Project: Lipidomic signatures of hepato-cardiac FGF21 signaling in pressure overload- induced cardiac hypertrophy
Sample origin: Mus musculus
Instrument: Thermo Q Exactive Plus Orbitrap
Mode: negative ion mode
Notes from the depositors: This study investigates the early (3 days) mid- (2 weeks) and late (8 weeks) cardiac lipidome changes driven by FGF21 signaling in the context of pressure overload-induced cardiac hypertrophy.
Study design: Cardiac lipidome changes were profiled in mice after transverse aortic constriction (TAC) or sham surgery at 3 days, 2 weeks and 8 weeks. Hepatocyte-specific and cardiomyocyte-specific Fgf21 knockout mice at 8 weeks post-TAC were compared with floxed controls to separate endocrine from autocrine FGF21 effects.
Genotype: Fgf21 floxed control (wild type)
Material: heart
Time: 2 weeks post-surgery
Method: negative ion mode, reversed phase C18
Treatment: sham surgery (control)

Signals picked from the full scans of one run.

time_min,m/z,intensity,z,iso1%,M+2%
9.19,1003.5223,1.1e5,-,-,-
9.19,545.0257,8.4e4,-,-,-
9.19,597.0188,8.1e4,-,-,-
9.19,449.0069,7.2e4,-,-,-
9.20,311.1692,8.6e4,-,-,-
9.20,513.0192,7.1e4,-,-,-
9.20,595.0233,7.1e4,-,-,-
9.20,555.0292,6.3e4,-,-,-
9.20,671.0358,6.2e4,-,-,-
9.21,603.0478,9.4e4,-,-,-
9.21,577.0319,8.7e4,-,-,-
9.21,413.0257,8.5e4,-,-,-
9.21,609.0388,8.1e4,-,-,-
9.21,621.0379,7.7e4,-,-,-
9.22,824.4539,1.5e5,-,-,-
9.22,495.0287,1.1e5,-,-,-
9.22,481.0129,8.0e4,-,-,-
9.22,219.0044,7.9e4,-,-,-
9.22,527.0349,7.5e4,-,-,-
9.22,187.0966,7.2e4,-,-,-
9.22,171.0063,7.0e4,-,-,-
9.22,607.0593,6.9e4,-,-,-
9.22,194.9233,6.2e4,-,-,-
9.22,491.0341,6.1e4,-,-,-
9.23,399.0104,9.6e4,-,-,-
9.23,303.0075,8.3e4,-,-,-
9.23,285.0005,7.7e4,-,-,-
9.23,589.0324,7.5e4,-,-,-
9.23,503.0159,7.2e4,-,-,-
9.23,295.0013,6.4e4,-,-,-
9.24,539.0351,8.1e4,-,-,-
9.24,565.0123,7.5e4,-,-,-
9.24,535.0225,7.5e4,-,-,-
9.24,202.9964,7.3e4,-,-,-
9.24,741.0385,6.6e4,-,-,-
9.24,461.0256,6.1e4,-,-,-
9.25,794.5709,2.7e5,-,-,-
9.25,317.0069,1.2e5,-,-,-
9.25,935.4322,9.8e4,-,-,-
9.25,601.0307,9.5e4,-,-,-
9.25,327.2335,7.9e4,-,-,-
9.25,563.0165,7.6e4,-,-,-
9.25,541.0505,7.5e4,-,-,-
9.25,345.0014,6.6e4,-,-,-
9.25,607.0423,6.5e4,-,-,-
9.25,491.0540,6.1e4,-,-,-
9.26,862.5971,1.0e5,-,-,-
9.26,767.5438,9.7e4,-,-,-
9.26,299.0162,8.7e4,-,-,-
9.26,169.0858,6.8e4,-,-,-
9.26,675.0300,6.2e4,-,-,-
9.27,421.0133,1.1e5,-,-,-
9.27,937.4335,9.5e4,-,-,-
9.27,657.0568,7.4e4,-,-,-
9.27,894.4746,7.3e4,-,-,-
9.28,913.5824,1.9e5,-,-,-
9.28,367.0039,9.0e4,-,-,-
9.28,543.0284,8.7e4,-,-,-
9.30,777.5663,1.4e5,-,-,-
9.30,789.8161,1.1e5,-,-,-
9.30,363.0293,1.0e5,-,-,-
9.30,661.0317,6.8e4,-,-,-
9.30,258.9008,6.6e4,-,-,-
9.30,427.0411,6.2e4,-,-,-
9.31,231.9312,1.9e5,-,-,-
9.31,795.5718,1.7e5,-,-,-
9.31,381.0199,1.4e5,-,-,-
9.31,463.0224,1.1e5,-,-,-
9.31,349.0136,1.0e5,-,-,-
9.31,235.0031,9.9e4,-,-,-
9.31,459.0100,7.6e4,-,-,-
9.32,791.2693,1.6e5,-,-,-
9.32,889.5808,1.4e5,-,-,-
9.33,575.0361,1.0e5,-,-,-
9.33,609.0384,8.6e4,-,-,-
9.34,267.0098,1.4e5,-,-,-
9.34,786.5480,1.1e5,-,-,-
9.34,445.0320,1.1e5,-,-,-
9.34,569.0452,1.0e5,-,-,-
9.34,471.0091,7.1e4,-,-,-
9.35,804.5552,1.7e5,-,-,-
9.36,789.8118,2.2e5,1,61,-
9.37,215.0091,2.4e5,-,-,-
9.37,936.4322,1.6e5,-,-,-
9.37,772.5309,1.5e5,-,-,-
9.38,777.5670,1.2e5,-,-,-
9.38,197.7629,9.7e4,-,-,-
9.39,933.4308,1.0e5,-,-,-
9.39,746.5138,9.5e4,-,-,-
9.39,202.9965,6.5e4,-,-,-
9.40,858.5277,2.3e5,-,-,-
9.40,934.4304,1.2e5,-,-,-
9.40,577.0318,9.9e4,-,-,-
9.40,207.0045,8.5e4,-,-,-
9.42,419.2575,1.7e5,-,-,-
9.42,820.5878,1.4e5,-,-,-
9.42,569.0245,1.1e5,-,-,-
9.42,495.0289,9.1e4,-,-,-
9.42,653.0453,8.6e4,-,-,-
9.42,595.0231,8.5e4,-,-,-
9.43,777.5573,2.5e5,-,-,-
9.43,889.4752,2.5e5,-,-,-
9.43,411.0102,1.2e5,-,-,-
9.43,641.0459,8.5e4,-,-,-
9.43,317.0066,8.2e4,-,-,-
9.44,152.9955,1.0e5,-,-,-
9.44,367.0042,1.0e5,-,-,-
9.44,258.9008,9.2e4,-,-,-
9.44,477.0380,7.5e4,-,-,-
9.44,597.0554,7.4e4,-,-,-
9.44,381.0001,6.9e4,-,-,-
9.45,545.0260,1.0e5,-,-,-
9.45,657.0571,9.0e4,-,-,-
9.46,321.0183,8.4e4,-,-,-
9.46,583.0398,8.3e4,-,-,-
9.46,631.0418,7.6e4,-,-,-
9.48,481.0132,8.9e4,-,-,-
9.48,773.5340,6.9e4,-,-,-
9.48,715.0419,6.6e4,-,-,-
9.48,348.9936,6.4e4,-,-,-
9.49,746.7134,1.2e5,1,73,-
9.49,245.0040,1.1e5,-,-,-
9.49,875.4754,8.2e4,-,-,-
9.49,615.0464,7.9e4,-,-,-
9.49,639.0292,7.2e4,-,-,-
9.49,171.0188,7.0e4,-,-,-
9.49,471.0089,6.8e4,-,-,-
9.49,683.0546,6.4e4,-,-,-
9.49,391.2268,6.3e4,-,-,-
9.49,195.0066,6.2e4,-,-,-
9.50,750.5364,2.6e5,-,-,-
9.50,848.4555,1.5e5,-,-,-
9.50,941.4735,1.4e5,-,-,-
9.50,331.0030,7.1e4,-,-,-
9.50,363.0294,6.6e4,-,-,-
9.50,190.9928,6.4e4,-,-,-
9.51,1029.5384,1.1e5,-,-,-
9.51,737.5329,8.6e4,-,-,-
9.51,381.0202,8.4e4,-,-,-
9.51,994.5865,8.1e4,-,-,-
9.51,559.0412,7.7e4,-,-,-
9.51,227.0132,6.1e4,-,-,-
9.52,212.9102,1.4e5,-,-,-
9.52,651.0287,7.0e4,-,-,-
9.52,255.0262,6.9e4,-,-,-
9.52,884.6205,6.7e4,-,-,-
9.52,745.7071,6.1e4,-,-,-
9.53,938.4711,2.2e5,-,-,-
9.53,779.5656,1.3e5,-,-,-
9.53,336.9936,9.0e4,-,-,-
9.53,537.0182,8.0e4,-,-,-
9.53,230.9878,7.8e4,-,-,-
9.53,317.0071,6.5e4,-,-,-
9.55,736.5300,1.5e5,-,-,-
9.55,722.5038,1.4e5,-,-,-
9.55,301.0120,8.7e4,-,-,-
9.55,1030.5398,8.0e4,-,-,-
9.55,1028.5391,7.2e4,-,-,-
9.55,1003.5226,7.1e4,1,66,-
9.55,623.0347,7.0e4,-,-,-
9.55,531.0100,6.6e4,-,-,-
9.56,906.6245,1.7e5,1,48,-
9.56,170.9863,1.6e5,-,-,-
9.56,897.4592,9.4e4,1,53,-
9.56,152.9957,8.3e4,-,-,-
9.56,429.0372,7.8e4,-,-,-
9.56,320.9983,6.8e4,-,-,-
9.57,789.6146,9.6e4,-,-,-
9.57,929.4410,7.5e4,-,-,-
9.59,597.0190,6.6e4,-,-,-
9.59,679.0594,6.3e4,-,-,-
9.59,499.0211,6.2e4,-,-,-
9.60,212.9973,9.9e4,-,-,-
9.61,818.5717,1.2e5,1,48,-
9.61,365.0052,6.5e4,-,-,-
9.62,236.9954,6.3e4,-,-,-
9.62,581.0439,6.1e4,-,-,-
9.63,176.9971,9.1e4,-,-,-
9.63,245.0042,8.5e4,-,-,-
9.63,230.9881,8.4e4,-,-,-
9.63,285.0170,6.6e4,-,-,-
9.64,777.6141,2.2e5,1,38,-
9.64,220.8868,1.5e5,-,-,-
9.64,415.0216,1.1e5,-,-,-
9.64,726.5470,9.4e4,1,47,-
9.64,445.0123,7.4e4,-,-,-
9.64,525.0561,6.3e4,-,-,-
9.66,427.0215,8.8e4,-,-,-
9.66,389.0061,8.0e4,-,-,-
9.66,164.9957,7.5e4,-,-,-
9.66,161.8929,7.0e4,-,-,-
9.66,280.9859,6.2e4,-,-,-
9.67,838.5976,1.3e5,1,57,-
9.67,792.5776,1.1e5,-,-,-
9.67,347.0141,6.9e4,-,-,-
9.68,771.5757,1.3e5,-,-,-
9.68,333.0187,1.0e5,-,-,-
9.68,212.9971,8.8e4,-,-,-
9.68,276.9916,8.7e4,-,-,-
9.68,377.0250,6.7e4,-,-,-
9.68,401.0425,6.4e4,-,-,-
9.69,465.0182,1.1e5,-,-,-
9.70,159.8927,1.1e5,-,-,-
9.70,160.8915,1.1e5,-,-,-
9.70,519.0270,8.0e4,-,-,-
9.70,539.0350,7.9e4,-,-,-
9.70,183.0065,7.5e4,-,-,-
9.70,255.0062,7.0e4,-,-,-
9.70,377.0049,6.6e4,-,-,-
9.71,581.0246,6.8e4,-,-,-
9.71,477.0184,6.6e4,-,-,-
9.72,173.9251,1.2e5,-,-,-
9.72,437.0235,1.1e5,-,-,-
9.72,202.9929,1.0e5,-,-,-
9.72,547.0217,9.1e4,-,-,-
9.72,267.0065,8.8e4,-,-,-
9.73,944.5703,2.1e5,1,68,25
9.73,778.5407,1.8e5,1,60,-
9.73,820.5647,1.4e5,1,50,-
9.73,289.0119,7.3e4,-,-,-
9.73,595.0404,6.4e4,-,-,-
9.73,531.0471,6.1e4,-,-,-
9.74,834.6048,2.1e5,-,-,-
9.74,898.5812,1.5e5,1,68,-
9.74,487.0206,1.2e5,-,-,-
9.74,353.0248,9.8e4,-,-,-
9.74,397.0312,9.2e4,-,-,-
9.74,541.0314,7.2e4,-,-,-
9.74,573.0377,6.5e4,-,-,-
9.75,978.5239,2.5e5,-,-,-
9.75,226.9944,1.5e5,-,-,-
9.75,222.9994,1.3e5,-,-,-
9.75,156.8936,1.0e5,-,-,-
9.75,162.9976,1.0e5,-,-,-
9.75,847.5830,8.7e4,-,-,-
9.75,385.0115,8.1e4,-,-,-
9.75,194.9234,8.0e4,-,-,-
9.75,625.0502,8.0e4,-,-,-
9.75,164.8943,7.9e4,-,-,-
9.75,224.9979,6.9e4,-,-,-
9.75,865.6070,6.7e4,-,-,-
9.75,605.0440,6.5e4,-,-,-
9.75,527.0153,6.3e4,-,-,-
9.75,607.0412,6.3e4,-,-,-
9.75,351.0457,6.2e4,-,-,-
9.76,355.0204,1.9e5,-,-,-
9.76,337.0300,1.2e5,-,-,-
9.76,511.0401,1.0e5,-,-,-
9.76,493.0498,7.8e4,-,-,-
9.76,180.9724,7.7e4,-,-,-
9.76,391.0024,7.6e4,-,-,-
9.76,451.0029,7.5e4,-,-,-
9.76,286.9963,7.2e4,-,-,-
9.76,531.0271,6.9e4,-,-,-
9.76,228.9915,6.7e4,-,-,-
9.76,252.9906,6.5e4,-,-,-
9.76,429.0176,6.5e4,-,-,-
9.76,219.0045,6.4e4,-,-,-
9.76,463.0398,6.1e4,-,-,-
9.77,340.8601,1.4e5,-,-,-
9.77,323.0139,1.4e5,-,-,-
9.77,451.0392,1.0e5,-,-,-
9.77,561.0373,9.9e4,-,-,-
9.77,197.0023,9.2e4,-,-,-
9.77,287.0127,7.3e4,-,-,-
9.77,185.0021,6.4e4,-,-,-
9.77,647.0532,6.2e4,-,-,-
9.78,209.0036,1.1e5,-,-,-
9.78,305.0232,9.8e4,-,-,-
9.78,230.9881,9.0e4,-,-,-
9.78,223.0194,8.0e4,-,-,-
9.78,491.0340,7.2e4,-,-,-
9.78,367.0206,7.0e4,-,-,-
9.79,387.0269,1.4e5,-,-,-
9.79,865.4533,9.1e4,-,-,-
9.79,403.0215,8.5e4,-,-,-
9.79,245.0043,8.0e4,-,-,-
9.79,358.9956,7.5e4,-,-,-
9.79,800.5614,7.4e4,1,64,-
9.79,457.0320,6.5e4,-,-,-
9.79,215.0131,6.4e4,-,-,-
9.79,274.9960,6.2e4,-,-,-
9.80,273.0170,1.3e5,-,-,-
9.80,565.0491,9.6e4,-,-,-
9.80,435.0278,7.6e4,-,-,-
9.80,515.0519,7.4e4,-,-,-
9.80,467.0143,6.6e4,-,-,-
9.81,383.0156,1.1e5,-,-,-
9.81,319.0027,9.5e4,-,-,-
9.81,505.0119,6.8e4,-,-,-
9.81,249.0156,6.8e4,-,-,-
9.81,431.0330,6.3e4,-,-,-
9.83,259.0011,1.7e5,-,-,-
9.83,341.0044,1.6e5,-,-,-
9.83,233.0040,1.3e5,-,-,-
9.83,212.9973,1.0e5,-,-,-
9.83,230.9879,9.0e4,-,-,-
9.83,190.9928,6.8e4,-,-,-
9.83,435.0080,6.4e4,-,-,-
9.84,342.8558,2.7e5,-,-,-
9.84,200.9972,1.3e5,-,-,-
9.84,368.9997,1.0e5,-,-,-
9.84,343.8535,9.9e4,-,-,-
9.84,356.9996,9.7e4,-,-,-
9.84,643.0410,9.1e4,-,-,-
9.84,563.0339,7.8e4,-,-,-
9.84,633.0376,7.7e4,-,-,-
9.84,240.9904,7.2e4,-,-,-
9.84,794.5718,6.8e4,-,-,-
9.84,495.0092,6.2e4,-,-,-
9.85,341.8580,1.9e5,-,-,-
9.85,241.0103,1.7e5,-,-,-
9.85,850.5616,1.2e5,-,-,-
9.85,319.0392,6.9e4,-,-,-
9.86,229.0090,9.7e4,-,-,-
9.86,447.0278,9.7e4,-,-,-
9.86,208.9835,7.9e4,-,-,-
9.86,178.9767,7.1e4,-,-,-
9.86,224.9951,6.7e4,-,-,-
9.86,418.9968,6.1e4,-,-,-
9.87,206.9720,8.7e4,-,-,-
9.87,533.0426,8.5e4,-,-,-
9.87,295.0014,7.4e4,-,-,-
9.87,619.0218,7.1e4,-,-,-
9.87,499.0211,6.7e4,-,-,-
9.88,405.0173,1.3e5,-,-,-
9.88,187.9773,1.0e5,-,-,-
9.88,205.0086,8.6e4,-,-,-
9.88,379.0208,6.3e4,-,-,-
9.90,201.9400,6.4e4,-,-,-
9.91,373.0111,1.5e5,-,-,-
9.91,369.0362,9.8e4,-,-,-
9.91,194.9878,9.0e4,-,-,-
9.91,230.9880,7.6e4,-,-,-
9.91,565.0125,7.2e4,-,-,-
9.92,345.0185,6.9e4,-,-,-
9.93,212.9102,1.8e5,-,-,-
9.93,152.9958,1.2e5,-,-,-
9.93,608.5269,8.0e4,-,-,-
9.95,905.4405,7.6e4,-,-,-
9.96,453.0186,7.0e4,-,-,-
9.97,463.0228,8.8e4,-,-,-
9.98,895.6182,1.4e5,-,-,-
9.98,381.0201,8.6e4,-,-,-
9.98,413.0261,8.3e4,-,-,-
9.98,517.0312,7.3e4,-,-,-
9.98,459.0281,6.7e4,-,-,-
9.98,411.0102,6.3e4,-,-,-
9.98,525.0560,6.2e4,-,-,-
9.99,890.4660,8.4e4,1,74,-
9.99,609.0387,6.8e4,-,-,-
10.00,339.0088,1.2e5,-,-,-
10.00,267.0099,7.6e4,-,-,-
10.00,593.0258,6.2e4,-,-,-
10.01,399.0106,7.4e4,-,-,-
10.01,741.0399,6.5e4,-,-,-
10.01,541.0507,6.5e4,-,-,-
10.02,869.4728,2.1e5,-,-,-
10.02,535.0223,6.4e4,-,-,-
10.03,473.2830,1.2e5,-,-,-
10.03,909.4316,9.5e4,1,89,67
10.03,421.0123,8.9e4,-,-,-
10.03,589.0320,6.4e4,-,-,-
10.03,299.0163,6.2e4,-,-,-
10.03,601.0514,6.2e4,-,-,-
10.03,409.0138,6.1e4,-,-,-
10.03,639.0479,6.1e4,-,-,-
10.04,193.0861,7.6e4,-,-,-
10.04,627.0291,7.5e4,-,-,-
10.04,665.0443,7.5e4,-,-,-
10.04,617.0257,6.8e4,-,-,-
10.05,525.0192,7.3e4,-,-,-
10.05,623.0541,6.5e4,-,-,-
10.05,906.4341,6.3e4,-,-,-
10.05,689.0617,6.2e4,-,-,-
10.05,471.0089,6.2e4,-,-,-
10.06,801.5655,2.1e5,1,49,-
10.06,835.5314,1.5e5,-,-,-
10.06,912.4314,1.2e5,1,55,-
10.06,816.6333,9.4e4,-,-,-
10.06,527.0351,8.5e4,-,-,-
10.06,669.0399,7.7e4,-,-,-
10.06,507.0285,7.6e4,-,-,-
10.06,477.0383,7.2e4,-,-,-
10.06,297.1533,6.3e4,-,-,-
10.07,529.0309,9.1e4,-,-,-
10.07,334.9979,8.3e4,-,-,-
10.07,509.0441,6.1e4,-,-,-
10.08,245.0042,8.9e4,-,-,-
10.08,317.0058,7.7e4,-,-,-
10.09,481.0133,8.8e4,-,-,-
10.09,157.8997,7.6e4,-,-,-
10.09,467.0340,6.9e4,-,-,-
10.09,475.0225,6.9e4,-,-,-
10.10,584.5266,1.6e5,1,48,-
10.10,842.4655,1.1e5,-,-,-
10.10,212.9972,9.3e4,-,-,-
10.10,485.0245,8.8e4,-,-,-
10.10,353.0049,8.1e4,-,-,-
10.10,810.5666,7.1e4,-,-,-
